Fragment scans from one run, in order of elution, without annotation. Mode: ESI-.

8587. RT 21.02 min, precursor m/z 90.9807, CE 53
mass/charge:
71.3022; 77.0001; 86.4207
Height:
96; 100; 92

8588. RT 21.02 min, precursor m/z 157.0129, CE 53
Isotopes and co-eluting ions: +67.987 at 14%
mass/charge:
89.0251; 90.4086; 96.6645; 149.5136
Height:
100; 47; 44; 44

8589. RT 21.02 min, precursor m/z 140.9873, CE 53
mass/charge:
58.5355; 71.1758; 75.4179; 77.4261
Height:
94; 100; 88; 94

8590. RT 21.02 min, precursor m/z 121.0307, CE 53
mass/charge:
51.5676; 83.3464; 121.0310
Height:
27; 27; 100

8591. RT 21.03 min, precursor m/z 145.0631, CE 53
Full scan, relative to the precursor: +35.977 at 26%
mass/charge:
91.9929; 139.7790
Height:
100; 86

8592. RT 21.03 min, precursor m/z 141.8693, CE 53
mass/charge:
60.4111; 71.6026; 74.4499; 110.2075
Height:
99; 85; 93; 100

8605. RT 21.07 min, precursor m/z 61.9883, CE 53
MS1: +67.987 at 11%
mass/charge:
61.9883
Height:
100

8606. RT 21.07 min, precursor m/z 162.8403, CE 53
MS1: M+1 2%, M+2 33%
mass/charge:
58.3876; 61.9884; 67.2179; 72.0923; 79.4333; 131.3860; 136.2928; 162.8404
Height:
3; 11; 3; 3; 4; 4; 4; 100

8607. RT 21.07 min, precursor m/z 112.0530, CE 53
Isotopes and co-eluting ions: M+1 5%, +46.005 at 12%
mass/charge:
66.9805; 67.0584; 88.8799; 112.0530
Height:
6; 6; 7; 100

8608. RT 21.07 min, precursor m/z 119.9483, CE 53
mass/charge:
51.7292; 52.1121; 55.5849; 60.7124; 61.9884; 78.5194; 80.9501; 91.9925; 113.5222
Height:
5; 6; 5; 5; 100; 5; 5; 6; 6

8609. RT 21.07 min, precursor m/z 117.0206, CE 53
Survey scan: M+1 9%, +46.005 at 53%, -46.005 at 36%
mass/charge:
51.4629; 73.0297
Height:
10; 100

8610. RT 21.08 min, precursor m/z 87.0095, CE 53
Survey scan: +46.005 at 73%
mass/charge:
60.7951
Height:
100

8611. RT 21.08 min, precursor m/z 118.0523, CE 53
mass/charge:
72.0096; 74.0249; 91.9907
Height:
100; 91; 85

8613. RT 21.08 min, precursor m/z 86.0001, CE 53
mass/charge:
50.2214; 57.8147; 59.5838; 86.0003
Height:
34; 38; 37; 100

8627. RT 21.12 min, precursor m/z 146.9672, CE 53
mass/charge:
61.9883
Height:
100

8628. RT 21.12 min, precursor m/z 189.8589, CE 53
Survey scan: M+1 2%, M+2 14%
mass/charge:
61.9883; 143.8666; 161.8771; 189.8591
Height:
100; 61; 37; 6

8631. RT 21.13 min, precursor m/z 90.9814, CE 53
mass/charge:
53.4137; 54.1252; 79.2366
Height:
80; 100; 96

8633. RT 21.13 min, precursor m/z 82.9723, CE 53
mass/charge:
66.5732; 66.9503; 70.6351; 78.5862
Height:
92; 86; 93; 100

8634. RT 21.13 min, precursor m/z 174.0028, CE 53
mass/charge:
52.5949; 53.3589; 56.5385; 61.9884; 76.8817
Height:
9; 9; 9; 100; 10

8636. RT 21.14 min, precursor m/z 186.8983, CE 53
mass/charge:
53.9002; 61.9884; 91.9925; 122.8957; 182.1090
Height:
10; 100; 14; 41; 12

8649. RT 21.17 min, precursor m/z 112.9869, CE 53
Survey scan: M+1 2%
mass/charge:
68.9959; 112.9873
Height:
100; 4

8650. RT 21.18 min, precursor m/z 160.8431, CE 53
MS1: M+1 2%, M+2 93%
mass/charge:
51.9286; 64.7194; 64.8517; 66.2395; 66.5425; 87.8096; 96.5438; 111.8869; 160.8434
Height:
2; 2; 2; 2; 3; 3; 2; 2; 100

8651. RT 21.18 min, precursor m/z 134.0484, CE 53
mass/charge:
91.9930; 92.0262; 103.8466; 107.0377; 130.0815; 134.0484
Height:
19; 30; 15; 69; 19; 100

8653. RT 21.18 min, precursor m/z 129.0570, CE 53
mass/charge:
79.9464; 84.9437; 92.1138
Height:
14; 100; 14

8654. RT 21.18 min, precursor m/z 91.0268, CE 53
mass/charge:
59.6602
Height:
100

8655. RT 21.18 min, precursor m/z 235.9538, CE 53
mass/charge:
51.8721; 61.8204; 61.9884; 69.5327; 71.1347; 149.4319; 157.9714; 166.3744
Height:
5; 7; 100; 6; 7; 7; 7; 7

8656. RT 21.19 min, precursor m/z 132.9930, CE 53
mass/charge:
68.9958; 71.0138; 91.9926; 115.0048; 123.9296
Height:
100; 23; 31; 39; 21

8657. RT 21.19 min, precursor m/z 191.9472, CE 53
mass/charge:
61.9883; 134.8376; 145.8637; 163.8743
Height:
100; 5; 29; 27

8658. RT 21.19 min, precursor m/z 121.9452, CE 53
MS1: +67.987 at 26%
mass/charge:
51.0814; 61.9884; 71.8897; 91.9918; 94.0307
Height:
14; 100; 17; 24; 54

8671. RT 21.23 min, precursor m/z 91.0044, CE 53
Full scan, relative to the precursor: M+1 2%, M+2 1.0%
mass/charge:
72.2625; 76.6373; 77.8315
Height:
94; 97; 100

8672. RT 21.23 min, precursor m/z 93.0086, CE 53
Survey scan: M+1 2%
mass/charge:
55.1601; 55.8964; 59.0214; 59.2885; 60.3539; 74.3246; 81.2203
Height:
80; 84; 74; 77; 84; 82; 100

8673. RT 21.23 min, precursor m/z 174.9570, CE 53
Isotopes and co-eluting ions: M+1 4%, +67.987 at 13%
mass/charge:
64.9121; 90.9722; 91.9921; 118.9673; 146.9620; 160.8217
Height:
11; 53; 22; 100; 71; 17

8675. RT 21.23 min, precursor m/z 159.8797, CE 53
mass/charge:
58.0334; 61.9856; 61.9883; 140.8573; 141.8595; 141.8693; 159.8801
Height:
13; 12; 69; 14; 17; 100; 87

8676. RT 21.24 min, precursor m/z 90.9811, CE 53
mass/charge:
51.7649; 52.2839; 62.8925; 65.5279; 69.0536; 76.6701; 82.0769
Height:
94; 74; 91; 95; 87; 100; 89

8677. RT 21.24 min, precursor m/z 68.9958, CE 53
mass/charge:
52.4974; 53.4483; 54.3350
Height:
100; 94; 92

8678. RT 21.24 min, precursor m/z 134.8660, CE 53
mass/charge:
61.0582; 65.0146; 65.9609; 66.0099; 69.9776; 88.8932; 89.0251; 91.9881; 91.9933; 92.0262; 134.8668
Height:
6; 49; 8; 15; 6; 8; 24; 7; 8; 100; 78

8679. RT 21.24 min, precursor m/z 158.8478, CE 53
mass/charge:
60.4914; 68.2200; 91.9895; 108.8987; 127.2810; 158.8482
Height:
57; 47; 100; 50; 56; 98

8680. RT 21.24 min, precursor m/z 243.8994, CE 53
mass/charge:
55.9118; 61.9885; 73.0943; 91.9911; 188.8871
Height:
21; 100; 21; 39; 23

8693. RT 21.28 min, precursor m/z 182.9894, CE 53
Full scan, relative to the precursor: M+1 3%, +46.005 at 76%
mass/charge:
68.9958; 112.9871
Height:
100; 24

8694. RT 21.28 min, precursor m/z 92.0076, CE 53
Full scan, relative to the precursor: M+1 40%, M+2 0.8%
mass/charge:
64.8736; 69.4800; 69.9342; 74.3525; 75.5369
Height:
84; 84; 87; 76; 100

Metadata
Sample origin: Mus musculus
Mass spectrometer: Thermo Q Exactive Orbitrap
Study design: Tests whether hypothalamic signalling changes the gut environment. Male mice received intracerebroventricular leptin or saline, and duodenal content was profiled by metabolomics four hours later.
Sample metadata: material: duodenum intestinal content; time: 4 h after injection; dose: 3 µg per mouse; treatment: intracerebroventricular leptin; chromatography: HILIC; Merck SeQuant ZIC-HILIC (150 x 2.1 mm, 5 µm)
Dataset: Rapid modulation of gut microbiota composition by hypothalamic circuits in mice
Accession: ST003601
